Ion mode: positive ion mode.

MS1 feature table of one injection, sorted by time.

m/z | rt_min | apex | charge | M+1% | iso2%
117.943 | 0.04 | 2.2e1 | - | - | -
158.004 | 0.06 | 2.1e1 | - | - | -
112.963 | 0.09 | 1.4e1 | - | - | -
117.937 | 0.16 | 2.1e1 | - | - | -
145.930 | 0.19 | 2.3e1 | - | - | -
143.962 | 0.19 | 2.3e1 | - | - | -
128.953 | 0.19 | 4.0e1 | - | - | -
128.958 | 0.26 | 3.9e1 | - | - | -
186.954 | 0.30 | 2.7e1 | - | - | -
117.940 | 0.32 | 2.4e1 | - | - | -
102.018 | 0.32 | 1.6e1 | - | - | -
143.962 | 0.38 | 2.2e1 | - | - | -
113.968 | 0.39 | 5.3e1 | - | - | -
186.952 | 0.42 | 2.5e1 | - | - | -
117.938 | 0.42 | 2.2e1 | - | - | -
186.956 | 0.50 | 2.8e1 | - | - | -
143.960 | 0.53 | 2.2e1 | - | - | -
145.928 | 0.57 | 1.8e1 | - | - | -
158.006 | 0.58 | 1.8e1 | - | - | -
128.954 | 0.61 | 3.9e1 | - | - | -
145.932 | 0.63 | 2.6e1 | - | - | -
118.947 | 0.63 | 1.4e1 | - | - | -
186.953 | 0.65 | 2.5e1 | - | - | -
146.166 | 0.68 | 4.1e1 | - | - | -
299.888 | 0.70 | 8.2e1 | - | - | -
105.007 | 0.70 | 3.5e1 | - | - | -
585.847 | 0.71 | 7.2e1 | - | - | -
231.921 | 0.71 | 6.7e1 | - | - | -
698.820 | 0.71 | 6.1e1 | - | - | -
645.807 | 0.71 | 5.9e1 | - | - | -
557.821 | 0.71 | 5.4e1 | - | - | -
867.762 | 0.71 | 5.2e1 | - | - | -
444.806 | 0.71 | 5.1e1 | - | - | -
872.747 | 0.71 | 4.7e1 | - | - | -
112.972 | 0.71 | 4.7e1 | - | - | -
783.773 | 0.71 | 4.6e1 | - | - | -
297.930 | 0.71 | 4.4e1 | - | - | -
699.803 | 0.71 | 4.2e1 | - | - | -
123.045 | 0.71 | 3.8e1 | - | - | -
537.855 | 0.71 | 3.8e1 | - | - | -
152.037 | 0.71 | 3.6e1 | - | - | -
655.795 | 0.71 | 3.5e1 | - | - | -
926.247 | 0.71 | 3.3e1 | 2 | 100 | -
626.812 | 0.71 | 3.2e1 | - | - | -
871.247 | 0.71 | 3.1e1 | - | - | -
897.725 | 0.71 | 2.6e1 | - | - | -
204.965 | 0.71 | 2.3e1 | - | - | -
110.776 | 0.71 | 2.0e1 | - | - | -
1055.697 | 0.71 | 1.9e1 | - | - | -
1015.680 | 0.71 | 1.7e1 | - | - | -
583.854 | 0.72 | 8.2e1 | - | - | -
110.319 | 0.72 | 8.2e1 | - | - | -
753.798 | 0.72 | 7.4e1 | - | - | -
499.868 | 0.72 | 6.6e1 | - | - | -
231.915 | 0.72 | 5.9e1 | - | - | -
100.030 | 0.72 | 5.6e1 | - | - | -
265.916 | 0.72 | 5.2e1 | - | - | -
684.777 | 0.72 | 4.8e1 | - | - | -
646.803 | 0.72 | 4.8e1 | 1 | 38 | -
812.773 | 0.72 | 4.4e1 | - | - | -
110.265 | 0.72 | 4.4e1 | - | - | -
678.788 | 0.72 | 4.1e1 | - | - | -
983.731 | 0.72 | 3.9e1 | - | - | -
215.911 | 0.72 | 3.9e1 | - | - | -
984.718 | 0.72 | 3.8e1 | - | - | -
116.991 | 0.72 | 3.8e1 | - | - | -
898.739 | 0.72 | 3.5e1 | - | - | -
856.765 | 0.72 | 3.2e1 | - | - | -
130.025 | 0.72 | 3.0e1 | - | - | -
607.819 | 0.72 | 3.0e1 | - | - | -
982.717 | 0.72 | 2.6e1 | - | - | -
228.964 | 0.72 | 2.1e1 | - | - | -
1212.648 | 0.72 | 2.1e1 | - | - | -
683.767 | 0.73 | 6.1e1 | - | - | -
680.777 | 0.73 | 6.1e1 | - | - | -
727.804 | 0.73 | 5.6e1 | - | - | -
840.775 | 0.73 | 5.5e1 | 1 | 85 | -
615.821 | 0.73 | 5.3e1 | - | - | -
110.682 | 0.73 | 4.7e1 | - | - | -
416.849 | 0.73 | 4.4e1 | - | - | -
149.956 | 0.73 | 3.9e1 | - | - | -
133.003 | 0.73 | 3.4e1 | - | - | -
110.548 | 0.73 | 3.2e1 | - | - | -
482.818 | 0.73 | 2.9e1 | - | - | -
740.792 | 0.73 | 2.4e1 | - | - | -
981.720 | 0.73 | 2.0e1 | - | - | -
445.797 | 0.73 | 1.8e1 | - | - | -
214.910 | 0.74 | 6.1e1 | - | - | -
256.934 | 0.74 | 4.2e1 | - | - | -
222.901 | 0.74 | 4.1e1 | - | - | -
115.993 | 0.74 | 3.7e1 | - | - | -
698.310 | 0.74 | 2.7e1 | - | - | -
218.978 | 0.74 | 2.0e1 | - | - | -
1050.334 | 0.79 | 7.8e1 | - | - | -
304.138 | 0.84 | 7.8e1 | - | - | -
133.063 | 0.84 | 7.8e1 | - | - | -
312.806 | 0.84 | 4.5e1 | - | - | -
131.054 | 0.85 | 8.0e1 | - | - | -
348.760 | 0.85 | 7.4e1 | - | - | -
456.866 | 0.85 | 3.2e1 | - | - | -
